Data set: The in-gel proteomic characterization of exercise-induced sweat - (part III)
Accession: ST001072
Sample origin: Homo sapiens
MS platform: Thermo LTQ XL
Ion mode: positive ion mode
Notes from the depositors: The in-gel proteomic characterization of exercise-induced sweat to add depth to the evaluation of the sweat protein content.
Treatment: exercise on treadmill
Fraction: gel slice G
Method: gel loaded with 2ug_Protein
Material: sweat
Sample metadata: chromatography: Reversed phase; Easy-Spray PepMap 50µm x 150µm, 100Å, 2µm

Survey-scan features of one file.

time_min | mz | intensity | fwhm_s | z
11.80 | 1358.769 | 1.1e4 | 77 | -
11.80 | 1760.698 | 1.1e4 | 39 | -
11.93 | 1365.828 | 3.8e4 | 154 | -
11.93 | 990.807 | 3.7e4 | 238 | -
11.93 | 1462.816 | 3.4e4 | 146 | -
11.93 | 1235.816 | 3.0e4 | 124 | -
11.93 | 1268.780 | 3.0e4 | 92 | -
11.93 | 1487.763 | 2.4e4 | 139 | -
11.93 | 1066.797 | 2.2e4 | 101 | -
11.93 | 1472.731 | 2.1e4 | 85 | -
11.93 | 888.808 | 1.7e4 | 69 | -
11.93 | 1375.750 | 1.6e4 | 54 | 1
11.93 | 1252.836 | 1.6e4 | 185 | -
11.93 | 1490.743 | 1.5e4 | 146 | -
11.93 | 1354.759 | 1.5e4 | 215 | -
11.93 | 1091.924 | 1.5e4 | 314 | -
11.93 | 1614.732 | 1.4e4 | 61 | -
11.93 | 992.782 | 1.2e4 | 54 | -
12.06 | 915.961 | 3.9e4 | 169 | -
12.06 | 979.833 | 2.5e4 | 139 | -
12.06 | 1371.795 | 2.2e4 | 169 | -
12.06 | 714.836 | 1.8e4 | 154 | -
12.06 | 1089.769 | 1.6e4 | 62 | -
12.06 | 1073.913 | 1.5e4 | 61 | -
12.06 | 1030.801 | 1.5e4 | 45 | -
12.06 | 1134.798 | 1.4e4 | 76 | -
12.06 | 1252.769 | 1.2e4 | 46 | -
12.19 | 980.817 | 3.1e4 | 253 | -
12.19 | 674.845 | 2.5e4 | 161 | -
12.19 | 932.807 | 2.4e4 | 178 | -
12.19 | 1224.745 | 2.3e4 | 144 | -
12.19 | 1118.788 | 2.2e4 | 129 | -
12.19 | 1388.742 | 2.1e4 | 69 | -
12.19 | 964.805 | 2.1e4 | 169 | -
12.19 | 982.810 | 2.0e4 | 68 | -
12.19 | 1093.828 | 2.0e4 | 92 | -
12.19 | 1234.757 | 1.9e4 | 84 | -
12.19 | 1065.807 | 1.7e4 | 184 | -
12.19 | 1337.759 | 1.7e4 | 84 | -
12.19 | 850.807 | 1.6e4 | 90 | -
